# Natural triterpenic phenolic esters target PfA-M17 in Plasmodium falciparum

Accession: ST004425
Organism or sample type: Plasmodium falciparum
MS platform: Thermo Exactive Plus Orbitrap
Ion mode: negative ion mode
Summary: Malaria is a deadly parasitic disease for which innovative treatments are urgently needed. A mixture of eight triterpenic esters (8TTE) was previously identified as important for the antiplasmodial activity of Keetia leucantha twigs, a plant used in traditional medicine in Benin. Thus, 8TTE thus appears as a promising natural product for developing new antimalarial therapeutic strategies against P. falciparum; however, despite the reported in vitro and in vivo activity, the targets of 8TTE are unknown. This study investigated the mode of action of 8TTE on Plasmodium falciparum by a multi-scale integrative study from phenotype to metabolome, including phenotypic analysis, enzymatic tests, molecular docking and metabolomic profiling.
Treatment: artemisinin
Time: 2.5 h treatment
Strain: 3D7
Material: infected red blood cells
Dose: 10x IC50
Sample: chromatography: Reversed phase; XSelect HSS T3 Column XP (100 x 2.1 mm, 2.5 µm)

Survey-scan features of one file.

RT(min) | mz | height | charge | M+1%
19.26 | 609.376 | 1.7e6 | 1 | 37
19.26 | 608.428 | 1.3e6 | 1 | 31
19.26 | 609.485 | 1.1e6 | 1 | 43
19.26 | 427.354 | 8.7e5 | - | -
19.26 | 661.564 | 7.4e5 | - | -
19.26 | 368.208 | 6.6e5 | - | -
19.26 | 564.438 | 5.8e5 | - | -
19.26 | 347.210 | 5.5e5 | - | -
19.26 | 555.402 | 5.4e5 | - | -
19.26 | 279.172 | 4.9e5 | - | -
19.26 | 314.189 | 4.9e5 | - | -
19.26 | 638.439 | 4.7e5 | - | -
19.27 | 565.386 | 2.5e6 | 1 | 27
19.27 | 661.455 | 1.7e6 | 1 | 38
19.27 | 666.470 | 1.5e6 | 1 | 36
19.27 | 697.539 | 1.4e6 | - | -
19.27 | 401.215 | 1.2e6 | - | -
19.27 | 357.208 | 1.1e6 | - | -
19.27 | 581.490 | 9.5e5 | - | -
19.27 | 304.169 | 7.8e5 | - | -
19.27 | 649.444 | 6.5e5 | - | -
19.27 | 636.423 | 6.1e5 | - | -
19.27 | 405.253 | 5.2e5 | - | -
19.28 | 429.297 | 3.3e6 | 1 | 26
19.28 | 339.229 | 2.6e6 | 1 | 19
19.28 | 428.313 | 2.6e6 | 1 | 24
19.28 | 356.244 | 2.2e6 | - | -
19.28 | 423.323 | 2.1e6 | 1 | 25
19.28 | 293.176 | 1.6e6 | - | -
19.28 | 577.386 | 1.4e6 | 1 | 37
19.28 | 594.449 | 1.2e6 | 1 | 34
19.28 | 607.397 | 1.2e6 | 1 | 35
19.28 | 351.229 | 9.7e5 | - | -
19.28 | 575.418 | 9.4e5 | 1 | 39
19.28 | 410.291 | 8.7e5 | - | -
19.28 | 650.438 | 7.2e5 | - | -
19.28 | 659.476 | 6.2e5 | - | -
19.28 | 386.240 | 5.5e5 | - | -
19.28 | 591.449 | 4.8e5 | - | -
19.28 | 374.199 | 4.7e5 | - | -
19.29 | 373.271 | 4.7e6 | 1 | 21
19.29 | 526.423 | 3.5e6 | 1 | 31
19.29 | 401.339 | 2.5e6 | - | -
19.29 | 569.418 | 1.8e6 | 1 | 31
19.29 | 329.197 | 1.3e6 | - | -
19.29 | 564.392 | 1.3e6 | - | -
19.29 | 251.177 | 1.2e6 | - | -
19.29 | 702.518 | 1.1e6 | 1 | 43
19.29 | 426.323 | 1.0e6 | - | -
19.29 | 401.266 | 1.0e6 | - | -
19.30 | 563.407 | 2.9e6 | 1 | 35
19.30 | 511.376 | 1.7e6 | 1 | 31
19.30 | 631.481 | 1.3e6 | 1 | 42
19.30 | 441.334 | 9.3e5 | - | -
19.30 | 437.339 | 8.9e5 | - | -
19.31 | 625.516 | 2.9e6 | 1 | 36
19.31 | 603.438 | 1.3e6 | 1 | 37
19.31 | 269.176 | 1.1e6 | - | -
19.31 | 470.397 | 7.4e5 | - | -
19.31 | 343.227 | 7.0e5 | - | -
19.31 | 512.360 | 6.9e5 | - | -
19.31 | 496.365 | 6.3e5 | - | -
19.31 | 551.443 | 6.3e5 | - | -
19.31 | 303.197 | 5.9e5 | - | -
19.31 | 566.381 | 5.1e5 | - | -
19.32 | 304.194 | 2.5e6 | 1 | 15
19.32 | 523.376 | 2.1e6 | 1 | 28
19.32 | 567.402 | 2.1e6 | 1 | 38
19.32 | 537.391 | 1.8e6 | 1 | 33
19.32 | 567.438 | 1.6e6 | 1 | 30
19.32 | 372.239 | 1.5e6 | - | -
19.32 | 372.220 | 1.4e6 | - | -
19.32 | 549.391 | 1.2e6 | 1 | 31
19.32 | 253.169 | 8.4e5 | - | -
19.32 | 534.392 | 7.3e5 | - | -
19.32 | 440.302 | 7.2e5 | - | -
19.32 | 438.323 | 6.8e5 | - | -
19.32 | 497.396 | 6.8e5 | - | -
19.32 | 403.260 | 5.6e5 | - | -
19.32 | 428.302 | 5.5e5 | - | -
19.32 | 438.286 | 5.3e5 | - | -
19.32 | 345.203 | 5.0e5 | - | -
19.33 | 581.418 | 1.8e6 | 1 | 36
19.33 | 400.234 | 1.6e6 | 1 | 20
19.33 | 609.412 | 1.5e6 | 1 | 29
19.33 | 386.255 | 1.4e6 | 1 | 23
19.33 | 456.297 | 1.2e6 | 1 | 28
19.33 | 368.292 | 8.5e5 | - | -
19.33 | 528.355 | 8.2e5 | - | -
19.33 | 348.200 | 5.5e5 | - | -
19.33 | 322.275 | 5.4e5 | - | -
19.33 | 386.219 | 4.6e5 | - | -
19.34 | 582.449 | 3.3e6 | 1 | 40
19.34 | 269.187 | 2.4e6 | 1 | 18
19.34 | 567.475 | 1.8e6 | 1 | 35
19.34 | 583.470 | 9.2e5 | 1 | 35
19.34 | 329.209 | 8.6e5 | - | -
19.34 | 293.224 | 8.2e5 | - | -
19.34 | 395.328 | 5.0e5 | - | -
19.34 | 303.229 | 4.8e5 | - | -
19.35 | 316.249 | 2.4e6 | 1 | 16
19.35 | 442.318 | 1.7e6 | 1 | 28
19.35 | 343.296 | 1.5e6 | 1 | 23
19.35 | 578.418 | 1.0e6 | 1 | 34
19.35 | 561.391 | 7.4e5 | - | -
19.35 | 302.234 | 7.3e5 | - | -
19.35 | 350.281 | 6.4e5 | - | -
19.35 | 611.428 | 6.4e5 | - | -
19.35 | 522.344 | 6.1e5 | - | -
19.35 | 551.407 | 6.0e5 | - | -
19.35 | 362.255 | 4.9e5 | - | -
19.35 | 512.407 | 4.8e5 | - | -
19.35 | 582.376 | 4.8e5 | - | -
19.36 | 583.434 | 8.7e5 | - | -
19.36 | 318.209 | 7.5e5 | - | -
19.36 | 413.339 | 6.2e5 | - | -
19.36 | 577.423 | 5.4e5 | - | -
19.37 | 266.213 | 3.3e6 | 1 | 19
19.37 | 559.376 | 1.3e6 | 1 | 41
19.37 | 389.258 | 8.1e5 | - | -
19.37 | 311.198 | 7.9e5 | - | -
19.37 | 543.402 | 6.3e5 | - | -
19.37 | 493.365 | 5.9e5 | - | -
19.37 | 523.412 | 5.1e5 | - | -
19.37 | 362.217 | 5.0e5 | - | -
19.37 | 357.192 | 5.0e5 | - | -
19.38 | 328.249 | 1.7e6 | 1 | 23
19.38 | 339.302 | 1.2e6 | - | -
19.38 | 524.407 | 1.1e6 | 1 | 33
19.38 | 336.255 | 9.1e5 | - | -
19.38 | 302.189 | 8.1e5 | - | -
19.38 | 411.250 | 5.9e5 | - | -
19.38 | 351.206 | 5.7e5 | - | -
19.38 | 331.260 | 5.4e5 | - | -
19.38 | 267.208 | 4.8e5 | - | -
19.39 | 317.200 | 2.9e6 | 1 | 16
19.39 | 327.229 | 2.5e6 | 1 | 20
19.39 | 290.198 | 2.1e6 | - | -
19.39 | 425.266 | 1.8e6 | 1 | 22
19.39 | 308.187 | 1.0e6 | - | -
19.39 | 388.271 | 9.5e5 | - | -
19.39 | 508.376 | 8.6e5 | - | -
19.39 | 538.423 | 8.2e5 | 1 | 37
19.39 | 322.203 | 7.8e5 | - | -
19.39 | 382.224 | 7.4e5 | - | -
19.40 | 288.218 | 2.7e6 | 1 | 16
19.40 | 369.276 | 2.2e6 | 1 | 22
19.40 | 325.250 | 2.0e6 | 1 | 21
19.40 | 352.213 | 9.5e5 | - | -
19.40 | 336.195 | 6.1e5 | - | -
19.40 | 409.307 | 1.0e6 | - | -
19.41 | 391.274 | 5.5e5 | - | -
19.42 | 608.538 | 4.9e6 | 1 | 39
19.42 | 415.318 | 2.8e6 | 1 | 27
19.42 | 627.532 | 2.6e6 | 1 | 34
19.42 | 647.537 | 1.6e6 | 1 | 40
19.42 | 432.331 | 1.5e6 | - | -
19.42 | 583.506 | 1.3e6 | 1 | 31
19.42 | 293.187 | 1.3e6 | - | -
19.42 | 581.490 | 8.2e5 | - | -
19.42 | 592.543 | 7.1e5 | - | -
19.42 | 431.335 | 6.8e5 | - | -
19.42 | 682.611 | 6.3e5 | - | -
19.42 | 615.532 | 6.2e5 | - | -
19.42 | 250.181 | 5.8e5 | - | -
19.42 | 485.433 | 5.7e5 | - | -
19.42 | 331.122 | 5.3e5 | - | -
19.42 | 573.485 | 5.0e5 | - | -
19.42 | 642.543 | 5.0e5 | - | -
19.42 | 587.501 | 4.9e5 | - | -
19.42 | 565.495 | 4.7e5 | - | -
19.43 | 611.538 | 1.2e6 | 1 | 42
19.43 | 555.474 | 1.2e6 | 1 | 38
19.43 | 362.284 | 1.1e6 | 1 | 23
19.43 | 624.532 | 1.0e6 | 1 | 50
19.43 | 607.506 | 1.0e6 | - | -
19.43 | 553.459 | 8.4e5 | 1 | 32
19.43 | 367.246 | 8.0e5 | - | -
19.43 | 537.464 | 7.9e5 | - | -
19.43 | 666.616 | 7.5e5 | 1 | 47
19.43 | 626.548 | 7.3e5 | - | -
19.43 | 610.553 | 7.1e5 | 1 | 44
19.43 | 623.501 | 6.6e5 | - | -
19.43 | 640.564 | 6.6e5 | - | -
19.43 | 637.517 | 5.9e5 | - | -
19.43 | 557.490 | 5.8e5 | - | -
19.43 | 678.579 | 5.4e5 | - | -
19.43 | 576.402 | 5.1e5 | - | -
19.43 | 349.190 | 4.7e5 | - | -
19.44 | 367.275 | 8.6e5 | - | -
19.44 | 649.492 | 8.1e5 | - | -
19.44 | 408.310 | 6.9e5 | - | -
19.44 | 640.527 | 6.0e5 | - | -
19.44 | 683.497 | 5.7e5 | - | -
19.44 | 721.550 | 4.7e5 | - | -
19.45 | 313.214 | 3.7e6 | 1 | 16
19.45 | 386.328 | 3.7e6 | - | -
19.45 | 668.486 | 1.9e6 | 1 | 39
19.45 | 694.574 | 1.7e6 | 1 | 36
19.45 | 402.340 | 1.2e6 | - | -
19.45 | 723.565 | 1.1e6 | 1 | 41
19.45 | 688.491 | 7.0e5 | - | -
19.45 | 597.522 | 6.8e5 | - | -
19.45 | 349.213 | 5.0e5 | - | -
19.46 | 357.276 | 3.0e6 | 1 | 20
19.46 | 320.224 | 2.6e6 | 1 | 19
19.46 | 356.208 | 2.4e6 | 1 | 26
19.46 | 411.359 | 1.9e6 | 1 | 25
19.46 | 652.493 | 1.3e6 | 1 | 39
19.46 | 719.533 | 1.1e6 | 1 | 42
19.46 | 665.486 | 1.0e6 | 1 | 57
19.46 | 665.523 | 9.6e5 | 1 | 38
19.46 | 579.474 | 8.6e5 | - | -
19.46 | 681.481 | 6.7e5 | 1 | 50
19.46 | 779.627 | 6.7e5 | - | -
19.46 | 403.237 | 5.9e5 | - | -
19.46 | 739.560 | 5.6e5 | 1 | 53
19.46 | 330.248 | 5.4e5 | - | -
19.46 | 519.453 | 5.1e5 | - | -
19.47 | 363.230 | 2.2e6 | 1 | 24
19.47 | 593.527 | 2.1e6 | 1 | 42
19.47 | 568.433 | 1.9e6 | 1 | 33
19.47 | 716.486 | 1.7e6 | 1 | 48
19.47 | 527.480 | 1.5e6 | 1 | 37
19.47 | 634.480 | 1.3e6 | 1 | 42
19.47 | 662.585 | 1.2e6 | 1 | 41
19.47 | 333.218 | 9.0e5 | - | -
19.47 | 429.278 | 8.9e5 | 1 | 44
19.47 | 656.486 | 7.4e5 | - | -
19.47 | 543.225 | 6.8e5 | - | -
19.47 | 723.529 | 5.5e5 | - | -
19.47 | 721.512 | 5.4e5 | - | -
19.48 | 260.187 | 4.9e6 | 1 | 14
19.48 | 435.287 | 3.0e6 | 1 | 25
19.48 | 473.285 | 2.4e6 | 1 | 24
19.48 | 408.239 | 1.8e6 | 1 | 28
19.48 | 681.517 | 1.7e6 | 1 | 39
19.48 | 472.289 | 1.1e6 | - | -
19.48 | 313.250 | 9.4e5 | - | -
19.48 | 431.313 | 6.7e5 | - | -
19.48 | 707.496 | 6.0e5 | - | -
19.48 | 753.256 | 5.6e5 | - | -
19.48 | 614.439 | 5.2e5 | - | -
19.48 | 707.533 | 4.8e5 | - | -
19.49 | 703.538 | 2.3e6 | 1 | 37
19.49 | 663.470 | 6.7e5 | 1 | 48
19.50 | 294.219 | 4.3e6 | 1 | 16
19.50 | 325.203 | 2.5e6 | 1 | 23
19.50 | 401.302 | 2.2e6 | 1 | 22
19.50 | 691.501 | 9.9e5 | 1 | 35
19.50 | 369.312 | 9.9e5 | - | -
19.50 | 475.125 | 8.5e5 | 2 | 44
19.50 | 782.638 | 7.8e5 | 1 | 49
19.50 | 263.213 | 7.0e5 | - | -
19.50 | 417.334 | 6.8e5 | - | -
19.50 | 951.256 | 6.6e5 | 1 | 61
19.50 | 543.475 | 5.1e5 | - | -
19.50 | 650.548 | 4.8e5 | - | -
19.51 | 336.218 | 1.5e6 | 1 | 20
19.51 | 384.276 | 9.3e5 | - | -
19.51 | 415.354 | 7.0e5 | - | -
19.51 | 341.281 | 5.8e5 | - | -
19.51 | 481.365 | 4.7e5 | - | -
19.52 | 335.271 | 4.5e6 | 1 | 23
19.52 | 355.297 | 7.0e5 | - | -
19.52 | 336.229 | 6.5e5 | - | -
19.52 | 499.376 | 5.9e5 | - | -
19.52 | 372.250 | 5.9e5 | - | -
19.52 | 483.381 | 5.6e5 | - | -
19.52 | 364.261 | 5.2e5 | - | -
19.52 | 301.250 | 5.0e5 | - | -
19.53 | 526.387 | 2.9e6 | 1 | 34
19.53 | 323.235 | 2.9e6 | 1 | 19
19.53 | 484.412 | 1.1e6 | - | -
19.53 | 357.229 | 8.3e5 | - | -
19.53 | 359.212 | 6.4e5 | - | -
19.53 | 540.402 | 4.9e5 | - | -
19.54 | 609.460 | 4.0e6 | 1 | 36
19.54 | 280.180 | 1.6e6 | - | -
19.54 | 634.444 | 1.6e6 | 1 | 32
19.54 | 474.392 | 1.3e6 | 1 | 25
19.54 | 606.413 | 1.1e6 | - | -
19.54 | 702.507 | 9.4e5 | 1 | 39
19.54 | 605.429 | 9.3e5 | - | -
19.54 | 469.329 | 8.1e5 | - | -
19.54 | 592.433 | 5.8e5 | - | -
19.54 | 594.486 | 4.8e5 | - | -
19.54 | 386.236 | 4.7e5 | - | -
19.54 | 536.371 | 4.5e6 | 1 | 32
19.54 | 286.203 | 3.5e6 | 1 | 17
19.54 | 355.261 | 3.2e6 | 1 | 17
19.54 | 294.208 | 2.7e6 | 1 | 17
19.54 | 409.271 | 2.7e6 | 1 | 24
19.54 | 318.229 | 2.4e6 | 1 | 20
19.54 | 486.392 | 1.8e6 | - | -
19.54 | 349.250 | 1.7e6 | 1 | 22
19.54 | 338.234 | 1.6e6 | 1 | 20
19.54 | 441.406 | 1.0e6 | - | -
19.54 | 413.266 | 9.8e5 | - | -
19.54 | 354.265 | 8.6e5 | - | -
19.54 | 395.256 | 8.1e5 | - | -
19.54 | 594.412 | 8.0e5 | - | -
19.54 | 451.318 | 7.5e5 | - | -
19.54 | 552.402 | 7.5e5 | - | -
19.54 | 295.239 | 6.6e5 | - | -
19.54 | 450.347 | 6.4e5 | - | -
19.54 | 483.308 | 6.3e5 | - | -
19.54 | 550.387 | 6.3e5 | - | -
19.54 | 265.181 | 6.2e5 | - | -
19.54 | 427.245 | 6.2e5 | - | -
19.54 | 334.287 | 6.1e5 | - | -
19.54 | 364.214 | 6.0e5 | - | -
19.54 | 258.208 | 5.8e5 | - | -
19.54 | 622.408 | 5.2e5 | - | -
19.54 | 405.259 | 5.1e5 | - | -
19.55 | 661.553 | 2.6e6 | 1 | 45
19.55 | 620.428 | 1.7e6 | 1 | 32
19.55 | 422.292 | 1.4e6 | 1 | 27
19.55 | 590.418 | 1.4e6 | - | -
19.55 | 316.228 | 1.4e6 | - | -
19.55 | 644.465 | 1.3e6 | 1 | 31
19.55 | 561.391 | 9.4e5 | - | -
19.55 | 659.465 | 5.6e5 | - | -
19.55 | 476.339 | 4.9e5 | - | -
19.56 | 747.565 | 6.8e5 | - | -
19.57 | 385.308 | 4.4e6 | 1 | 22
19.57 | 633.449 | 4.1e6 | 1 | 35
19.57 | 438.359 | 2.8e6 | 1 | 29
19.57 | 401.338 | 2.4e6 | - | -
19.57 | 370.216 | 1.9e6 | 1 | 29
19.57 | 285.126 | 1.3e6 | - | -
19.57 | 625.516 | 1.1e6 | - | -
19.57 | 343.224 | 1.0e6 | - | -
19.57 | 400.234 | 9.2e5 | - | -
19.57 | 648.460 | 8.9e5 | - | -
19.57 | 615.438 | 6.4e5 | - | -
19.57 | 342.210 | 6.1e5 | - | -
19.57 | 645.449 | 5.6e5 | - | -
19.57 | 525.355 | 5.5e5 | - | -
19.57 | 677.548 | 5.3e5 | - | -
19.57 | 465.297 | 5.2e5 | - | -
19.58 | 352.250 | 2.7e6 | 1 | 21
19.58 | 360.220 | 2.5e6 | 1 | 13
19.58 | 438.342 | 2.0e6 | - | -
19.58 | 404.227 | 1.8e6 | - | -
19.58 | 598.444 | 1.6e6 | 1 | 35
19.58 | 597.413 | 1.6e6 | 1 | 28
19.58 | 410.255 | 1.4e6 | 1 | 26
19.58 | 566.418 | 1.2e6 | - | -
19.58 | 649.444 | 1.2e6 | - | -
19.58 | 565.423 | 8.4e5 | - | -
19.58 | 527.371 | 7.6e5 | - | -
19.58 | 386.211 | 7.4e5 | - | -
19.58 | 622.443 | 7.1e5 | - | -
19.58 | 372.259 | 6.0e5 | - | -
19.58 | 713.580 | 5.3e5 | - | -
19.59 | 279.160 | 4.3e6 | 1 | 16
19.59 | 555.402 | 1.4e6 | 1 | 31
19.59 | 251.177 | 1.1e6 | - | -
19.59 | 580.434 | 1.0e6 | 1 | 32
19.59 | 403.231 | 1.0e6 | - | -
19.59 | 316.249 | 9.8e5 | - | -
19.59 | 624.459 | 7.8e5 | - | -
19.59 | 591.439 | 7.7e5 | - | -
19.59 | 599.429 | 4.9e5 | - | -
19.59 | 359.227 | 4.9e5 | - | -
19.60 | 578.418 | 4.7e6 | 1 | 33
19.60 | 603.439 | 3.4e6 | 1 | 34
19.60 | 346.224 | 3.2e6 | 1 | 22
19.60 | 358.260 | 2.9e6 | 1 | 15
19.60 | 569.418 | 1.8e6 | 1 | 29
19.60 | 619.433 | 1.5e6 | 1 | 28
19.60 | 318.210 | 6.1e5 | - | -
19.60 | 683.569 | 5.6e5 | - | -
19.61 | 567.402 | 3.4e6 | 1 | 38
19.61 | 579.402 | 2.5e6 | 1 | 30
19.61 | 621.449 | 7.3e5 | - | -
19.61 | 550.423 | 5.5e5 | - | -
19.61 | 527.407 | 4.7e5 | - | -
19.62 | 525.391 | 2.4e6 | 1 | 32
19.62 | 335.211 | 1.8e6 | - | -
19.62 | 374.216 | 1.7e6 | - | -
19.62 | 330.210 | 1.2e6 | - | -
19.62 | 636.459 | 1.1e6 | 1 | 31
19.62 | 497.360 | 8.9e5 | - | -
19.62 | 306.184 | 6.7e5 | - | -
19.62 | 552.439 | 5.7e5 | - | -
19.62 | 373.220 | 5.5e5 | - | -
19.62 | 479.386 | 5.2e5 | - | -
19.62 | 515.370 | 5.2e5 | - | -
19.63 | 568.433 | 5.0e6 | 1 | 30
19.63 | 539.407 | 3.8e6 | 1 | 29
19.63 | 429.297 | 3.2e6 | 1 | 23
19.63 | 638.475 | 2.2e6 | 1 | 38
19.63 | 384.240 | 1.7e6 | 1 | 21
19.63 | 594.449 | 1.4e6 | 1 | 39
19.63 | 389.245 | 1.2e6 | - | -
19.63 | 495.344 | 1.2e6 | 1 | 25
19.63 | 341.197 | 1.0e6 | - | -
19.63 | 304.169 | 1.0e6 | - | -
